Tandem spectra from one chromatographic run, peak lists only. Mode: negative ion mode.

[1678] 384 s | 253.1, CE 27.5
[208.3, 51],
[209.0, 104],
[234.0, 168],
[235.0, 999],
[236.1, 78],
[253.0, 190]

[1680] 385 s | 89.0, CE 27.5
[87.8, 49],
[88.9, 999]

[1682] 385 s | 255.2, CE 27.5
[211.2, 39],
[236.9, 999],
[237.9, 61],
[255.0, 172]

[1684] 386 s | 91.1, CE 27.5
[58.9, 44],
[70.9, 75],
[89.1, 32],
[91.0, 999]

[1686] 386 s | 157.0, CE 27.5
[67.0, 9],
[97.9, 7],
[99.1, 8],
[101.0, 9],
[111.1, 14],
[112.9, 100],
[125.0, 8],
[128.0, 15],
[129.1, 15],
[130.1, 8],
[138.0, 21],
[139.0, 83],
[149.1, 9],
[157.0, 999]

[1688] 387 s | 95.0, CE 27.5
[94.3, 79],
[94.9, 999]

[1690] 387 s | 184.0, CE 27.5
[57.1, 114],
[69.0, 57],
[88.9, 639],
[92.9, 49],
[101.1, 82],
[109.0, 181],
[121.1, 31],
[139.0, 999],
[140.2, 131],
[141.0, 65],
[146.8, 45],
[150.9, 80],
[153.1, 75],
[155.1, 34],
[155.9, 65],
[164.9, 503],
[165.9, 159],
[169.9, 43]

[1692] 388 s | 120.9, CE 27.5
[76.9, 29],
[101.1, 9],
[121.0, 999]

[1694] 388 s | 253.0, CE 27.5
[209.0, 41],
[216.9, 40],
[230.0, 53],
[234.0, 162],
[235.0, 999],
[235.9, 57],
[243.9, 91],
[252.9, 90]

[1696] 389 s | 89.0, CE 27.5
[88.0, 69],
[88.9, 999]

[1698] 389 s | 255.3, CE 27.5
[211.0, 39],
[236.2, 123],
[236.9, 999],
[237.9, 82],
[245.6, 68],
[246.9, 72],
[255.0, 220]

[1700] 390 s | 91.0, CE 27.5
[59.0, 44],
[70.9, 76],
[88.9, 21],
[91.0, 999]

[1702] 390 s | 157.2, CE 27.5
[83.0, 6],
[111.2, 10],
[112.0, 7],
[112.9, 96],
[113.9, 6],
[114.9, 5],
[116.9, 10],
[125.0, 8],
[129.9, 6],
[137.7, 11],
[139.0, 54],
[157.0, 999]

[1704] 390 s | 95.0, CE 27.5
[94.0, 44],
[94.9, 999]

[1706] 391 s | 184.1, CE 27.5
[56.9, 143],
[64.1, 38],
[69.0, 103],
[71.0, 50],
[89.0, 853],
[93.0, 40],
[96.9, 236],
[101.1, 74],
[103.8, 69],
[109.0, 218],
[123.1, 175],
[125.0, 194],
[126.1, 101],
[138.5, 122],
[139.1, 999],
[140.1, 184],
[141.1, 540],
[142.1, 89],
[152.8, 65],
[155.0, 122],
[156.3, 37],
[165.0, 988],
[165.8, 205],
[167.0, 62],
[169.0, 79],
[174.6, 283],
[184.4, 60]

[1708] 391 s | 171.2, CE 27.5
[74.9, 16],
[96.8, 32],
[101.0, 15],
[115.0, 23],
[125.0, 55],
[127.1, 416],
[127.9, 24],
[138.1, 15],
[139.0, 15],
[144.1, 17],
[152.0, 41],
[153.1, 259],
[153.9, 16],
[171.1, 999]

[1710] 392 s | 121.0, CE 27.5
[77.1, 44],
[121.0, 999]

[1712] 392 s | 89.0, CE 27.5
[88.0, 66],
[88.9, 999]

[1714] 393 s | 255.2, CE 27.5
[224.7, 32],
[233.0, 31],
[236.2, 138],
[237.0, 999],
[238.0, 45],
[245.9, 129],
[247.0, 36],
[255.0, 133]

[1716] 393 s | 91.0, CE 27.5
[59.0, 53],
[70.9, 68],
[89.1, 44],
[90.9, 999]

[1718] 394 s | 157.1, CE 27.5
[73.0, 12],
[99.1, 14],
[110.9, 32],
[112.0, 14],
[113.0, 77],
[113.9, 23],
[129.0, 15],
[139.0, 40],
[157.1, 999]

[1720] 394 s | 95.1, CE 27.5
[76.9, 1],
[94.8, 999]

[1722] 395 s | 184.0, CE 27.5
[57.0, 58],
[69.0, 137],
[89.0, 507],
[91.9, 33],
[96.9, 62],
[100.9, 70],
[108.9, 106],
[111.0, 50],
[112.2, 38],
[112.9, 57],
[121.1, 154],
[124.0, 74],
[125.0, 82],
[139.0, 999],
[140.0, 149],
[141.2, 75],
[151.0, 38],
[152.9, 112],
[155.1, 185],
[156.0, 69],
[157.1, 56],
[165.1, 306],
[166.1, 72],
[167.0, 57],
[175.1, 132]

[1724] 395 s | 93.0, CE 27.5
[92.9, 999]

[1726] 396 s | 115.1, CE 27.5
[59.0, 6],
[71.0, 31],
[96.8, 29],
[115.0, 999]

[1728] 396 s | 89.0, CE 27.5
[88.9, 999]

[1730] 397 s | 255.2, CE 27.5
[210.6, 46],
[211.3, 30],
[232.8, 55],
[236.0, 115],
[236.9, 999],
[245.8, 245],
[246.9, 102],
[255.1, 348]

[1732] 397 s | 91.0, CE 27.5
[59.0, 44],
[71.0, 42],
[88.9, 27],
[90.9, 999]

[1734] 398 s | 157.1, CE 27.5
[85.0, 7],
[95.1, 12],
[99.0, 7],
[101.1, 16],
[112.0, 11],
[112.9, 62],
[115.1, 14],
[127.1, 10],
[129.1, 14],
[138.0, 12],
[139.0, 53],
[140.1, 7],
[147.0, 7],
[157.0, 999]

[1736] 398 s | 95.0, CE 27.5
[94.0, 48],
[94.9, 999]

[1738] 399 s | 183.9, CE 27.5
[68.8, 115],
[73.0, 34],
[89.0, 386],
[101.0, 67],
[108.9, 55],
[110.1, 63],
[119.3, 63],
[120.9, 64],
[135.1, 59],
[138.9, 665],
[139.8, 120],
[155.2, 69],
[165.0, 999],
[166.1, 117],
[170.3, 84],
[184.3, 45]

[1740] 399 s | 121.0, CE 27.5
[77.0, 23],
[121.0, 999]

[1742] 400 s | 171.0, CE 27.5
[75.1, 12],
[99.1, 20],
[109.0, 16],
[111.0, 23],
[124.9, 34],
[126.0, 59],
[127.1, 201],
[139.1, 11],
[141.1, 11],
[151.1, 17],
[152.1, 23],
[153.2, 304],
[154.1, 43],
[171.1, 999]

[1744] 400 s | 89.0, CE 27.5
[88.0, 40],
[89.0, 999]

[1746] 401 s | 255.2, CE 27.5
[137.0, 37],
[197.1, 58],
[211.0, 75],
[222.2, 59],
[234.9, 33],
[236.3, 196],
[236.9, 999],
[237.8, 170],
[241.1, 49],
[242.0, 39],
[245.2, 165],
[245.9, 77],
[246.7, 98],
[255.2, 301]

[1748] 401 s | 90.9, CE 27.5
[59.0, 57],
[71.0, 95],
[89.0, 32],
[90.9, 999]

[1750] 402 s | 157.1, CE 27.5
[84.9, 5],
[95.2, 11],
[99.0, 7],
[100.9, 33],
[111.1, 10],
[112.0, 33],
[113.1, 74],
[113.9, 21],
[138.2, 23],
[139.1, 58],
[157.0, 999]

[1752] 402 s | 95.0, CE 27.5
[94.1, 80],
[94.9, 999]

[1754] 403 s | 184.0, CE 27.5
[67.8, 41],
[69.0, 55],
[89.0, 728],
[93.0, 31],
[96.2, 34],
[96.9, 77],
[100.8, 75],
[113.0, 50],
[121.2, 79],
[123.1, 136],
[125.1, 155],
[126.3, 40],
[132.1, 109],
[139.0, 999],
[141.1, 94],
[152.9, 98],
[155.1, 76],
[165.1, 865],
[167.2, 232],
[169.2, 87],
[173.9, 59]

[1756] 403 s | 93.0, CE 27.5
[92.9, 999]

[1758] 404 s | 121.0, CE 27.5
[77.0, 25],
[120.9, 999]

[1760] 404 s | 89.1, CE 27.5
[88.2, 136],
[88.9, 999]

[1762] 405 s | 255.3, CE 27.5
[196.8, 61],
[198.0, 38],
[211.0, 78],
[226.5, 54],
[233.1, 77],
[233.9, 61],
[235.8, 54],
[236.9, 999],
[238.0, 104],
[246.8, 160],
[253.6, 46],
[255.0, 264]

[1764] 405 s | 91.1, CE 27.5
[59.0, 59],
[70.9, 78],
[89.0, 35],
[90.9, 999]

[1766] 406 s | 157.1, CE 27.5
[95.2, 17],
[101.0, 6],
[111.0, 5],
[112.2, 13],
[113.0, 85],
[129.1, 16],
[137.0, 18],
[137.9, 27],
[139.0, 81],
[157.0, 999]

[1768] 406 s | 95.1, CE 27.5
[94.2, 95],
[94.9, 999]

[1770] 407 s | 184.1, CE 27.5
[57.1, 82],
[59.0, 53],
[68.9, 79],
[73.0, 60],
[85.1, 78],
[88.9, 361],
[97.1, 147],
[101.0, 32],
[110.9, 104],
[121.0, 65],
[123.0, 42],
[125.1, 97],
[138.4, 98],
[139.1, 999],
[139.9, 371],
[141.0, 270],
[146.0, 35],
[153.1, 59],
[154.1, 81],
[155.0, 48],
[156.3, 58],
[157.2, 42],
[165.0, 531],
[166.0, 388],
[169.0, 34],
[176.0, 62],
[183.9, 38]

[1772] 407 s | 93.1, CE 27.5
[91.9, 34],
[93.0, 999]

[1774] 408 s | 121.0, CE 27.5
[77.0, 17],
[120.9, 999]

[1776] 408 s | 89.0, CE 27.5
[71.0, 6],
[88.9, 999]

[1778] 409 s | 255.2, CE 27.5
[211.0, 67],
[226.1, 65],
[232.4, 41],
[236.0, 217],
[236.9, 999],
[237.9, 89],
[245.9, 282],
[255.1, 416]

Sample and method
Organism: Rattus norvegicus
Instrument: Thermo Q Exactive Orbitrap
Sample: material: brain tissue; method: negative mode, reversed phase C18-PFP; chromatography: Reversed phase; ACE Excel 2 C18-PFP (100 x 2.1mm, 2um)
Study: Cocaine administration and withdrawal
Repository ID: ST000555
